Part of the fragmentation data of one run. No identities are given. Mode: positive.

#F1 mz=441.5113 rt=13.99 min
423.266 100
422.295 50
424.258 45
345.228 35
346.243 31
187.103 29
269.147 28
289.129 26
300.054 23
199.104 23
290.138 23
189.166 22
395.316 21
369.260 20
371.231 20
315.030 20
380.217 20
243.091 19

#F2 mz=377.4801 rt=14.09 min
293.188 100
251.124 35
307.183 23
294.182 20
253.130 18
283.199 17
252.140 14
183.125 13
157.043 11
197.072 10
269.244 10
185.072 9
297.194 8
209.113 8
211.152 7
213.123 7
284.238 7
199.088 7

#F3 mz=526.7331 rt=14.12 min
270.257 100
271.247 22
300.275 17
393.198 16
508.485 13
327.178 11
282.246 9
509.451 9
510.412 7
507.321 6
485.151 6
481.202 5
411.261 4
283.310 4
510.077 4
525.181 4
386.218 3
496.390 3

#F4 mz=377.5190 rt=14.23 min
293.156 100
251.148 66
253.154 38
294.123 26
307.160 25
283.184 24
183.114 21
297.177 21
197.093 20
269.207 18
227.178 15
321.257 15
209.134 14
211.134 13
252.105 13
185.122 12
223.095 12
157.101 11

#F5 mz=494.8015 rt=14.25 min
270.319 100
451.169 28
476.392 26
477.330 24
434.303 24
475.342 24
453.205 23
452.215 22
381.254 21
395.303 20
450.107 15
283.208 14
382.380 12
433.258 12
449.278 12
413.233 11
266.173 11
474.895 11

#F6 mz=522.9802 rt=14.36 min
298.314 100
270.255 68
299.319 18
271.295 11
268.272 4
296.319 3

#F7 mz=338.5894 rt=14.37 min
303.280 100
321.286 82
322.291 21
304.354 19
163.110 13
219.161 12
149.107 10
282.299 9
123.074 9
177.146 9
191.074 8
139.088 8
198.181 6
107.037 6
135.136 6
268.336 6
240.280 6
233.169 6

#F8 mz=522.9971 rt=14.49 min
298.355 100
270.310 85
465.366 21
409.229 16
271.207 10
506.397 9
504.361 9
255.089 9
477.178 8
407.382 7
463.297 7
296.314 7
393.343 7
503.329 7
505.247 6
360.333 6
322.261 6
505.475 5

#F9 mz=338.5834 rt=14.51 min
303.284 100
321.280 99
304.250 19
177.121 18
322.231 14
135.112 11
219.118 11
163.159 11
149.139 9
205.205 8
247.254 8
125.141 7
123.085 6
226.192 6
121.071 6
191.195 6
282.259 5
139.122 5

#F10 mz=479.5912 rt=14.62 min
197.055 100
197.995 14
417.358 11
433.274 9
364.302 7
462.218 6
408.334 5
336.711 5
405.209 5
328.238 5
445.209 5
460.307 5
195.172 5
347.022 5
461.276 4
198.109 4
448.460 4
235.243 4

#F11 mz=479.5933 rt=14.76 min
197.033 100
239.070 55
349.146 48
460.408 36
469.056 32
198.104 32
435.349 31
461.390 29
463.284 28
195.179 24
231.175 23
433.247 22
212.084 22
272.096 19
476.742 19
448.187 18
338.156 18
421.712 18

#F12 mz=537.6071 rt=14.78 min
255.120 100
491.406 26
256.119 17
197.094 14
492.377 7
213.093 7
433.327 5
533.318 3
425.230 2
374.205 2
298.226 2
517.271 2

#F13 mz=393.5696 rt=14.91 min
309.193 100
253.141 69
227.088 61
251.108 57
267.107 50
269.132 44
195.108 39
173.061 36
311.222 36
241.097 35
295.115 30
335.252 30
249.071 29
323.224 27
199.029 27
268.244 27
213.134 27
297.144 27

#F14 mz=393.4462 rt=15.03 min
253.131 100
267.133 54
375.292 50
309.216 38
266.098 34
291.222 33
268.106 33
269.127 33
254.147 30
249.075 30
251.195 28
349.236 22
335.232 20
377.322 19
211.076 19
296.195 18
213.084 18
185.783 16

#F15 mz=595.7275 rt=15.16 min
313.172 100
255.132 30
271.083 16
314.128 12
213.078 5
256.182 3

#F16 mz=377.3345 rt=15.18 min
293.200 100
251.168 54
253.181 26
307.188 24
294.181 19
283.235 14
297.223 13
252.180 12
183.120 10
197.125 10
223.182 10
227.175 10
237.142 9
157.106 8
335.243 8
279.178 8
199.172 8
155.108 8

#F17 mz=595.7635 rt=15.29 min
313.132 100
255.132 36
314.161 21
271.133 13
256.128 4
577.312 4
405.835 3
537.405 2

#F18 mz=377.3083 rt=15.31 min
293.209 100
251.128 53
307.201 32
294.194 29
283.223 29
253.155 26
297.267 16
252.098 13
249.086 12
335.220 12
183.075 12
213.128 12
197.092 11
223.132 10
269.245 9
279.160 8
199.103 8
225.142 8

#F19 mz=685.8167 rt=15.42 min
515.367 100
666.322 87
667.216 87
683.488 54
667.431 50
515.186 49
196.115 45
640.297 45
611.429 36
599.313 35
645.836 29
584.429 28
354.928 23
650.741 21
489.428 20
537.179 17
615.303 17
467.273 16

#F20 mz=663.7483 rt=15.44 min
607.318 100
551.304 74
552.261 33
495.264 28
608.287 22
496.231 15
553.258 5
497.266 3
609.317 2

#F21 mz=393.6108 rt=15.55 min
268.134 100
269.148 41
267.134 25
335.274 17
309.158 10
199.132 9
211.169 8
375.247 8
270.151 6
251.142 6
227.149 6
225.146 4
283.169 4
323.232 4
171.094 4
265.196 3
249.135 3
213.162 3

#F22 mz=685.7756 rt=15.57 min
640.274 100
682.450 37
427.169 32
618.393 28
641.279 24
647.240 23
629.491 22
499.116 20
649.324 20
665.327 19
611.535 18
371.165 18
232.959 17
640.585 17
558.148 17
642.178 16
507.366 16
612.156 15

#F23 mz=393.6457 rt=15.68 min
268.146 100
269.155 39
267.119 26
337.244 23
335.238 17
213.126 15
251.185 14
199.080 9
187.136 9
211.152 8
377.239 7
225.097 6
375.262 6
297.217 6
323.287 5
249.064 5
311.214 5
270.155 5

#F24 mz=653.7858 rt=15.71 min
371.195 100
313.148 49
329.178 32
372.198 14
271.114 13
314.205 9
330.199 4
373.213 4
317.145 3
648.461 3
272.100 2
331.244 2
321.258 2
315.023 2

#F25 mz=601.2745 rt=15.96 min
599.280 100
349.147 22
599.594 4
350.135 4
459.295 3
563.461 3
583.485 2

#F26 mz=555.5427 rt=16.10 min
519.379 100
520.386 22
461.346 18
521.339 4
462.396 4
237.080 3
273.069 3

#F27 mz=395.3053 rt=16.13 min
269.112 100
377.304 68
378.205 66
311.138 61
268.093 54
251.153 47
293.152 36
376.222 28
267.160 27
271.233 21
337.254 18
291.113 17
228.224 17
312.141 17
284.210 17
324.268 16
335.219 16
199.060 16

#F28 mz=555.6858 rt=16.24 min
519.377 100
520.416 20
461.362 18
462.333 6
371.139 6
511.205 5
528.393 4
273.108 4
521.464 3
237.096 2

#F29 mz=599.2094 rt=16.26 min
313.126 100
255.093 24
314.121 18
271.118 15
597.426 15
323.189 8
213.053 7
579.373 6
371.263 6
393.255 5
580.387 5
415.284 4
555.171 3
526.291 3
448.303 3
349.166 3
584.525 3
273.178 3

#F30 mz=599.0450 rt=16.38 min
313.132 100
555.160 33
580.311 26
323.204 25
255.153 24
581.435 17
597.235 17
556.270 16
589.234 15
427.260 13
271.109 13
505.054 12
512.223 12
314.022 12
314.903 12
537.277 11
371.141 11
527.397 10

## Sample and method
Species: Fungi
Mass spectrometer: amaZon X
Preparation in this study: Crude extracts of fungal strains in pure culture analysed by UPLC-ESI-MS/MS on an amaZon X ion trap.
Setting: root endosphere isolate
Method: UPLC-ESI-MS/MS, amaZon X
Material: crude extract of pure fungal culture
Study: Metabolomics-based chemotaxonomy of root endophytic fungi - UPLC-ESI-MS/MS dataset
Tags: Endophytes, Fungi
Repository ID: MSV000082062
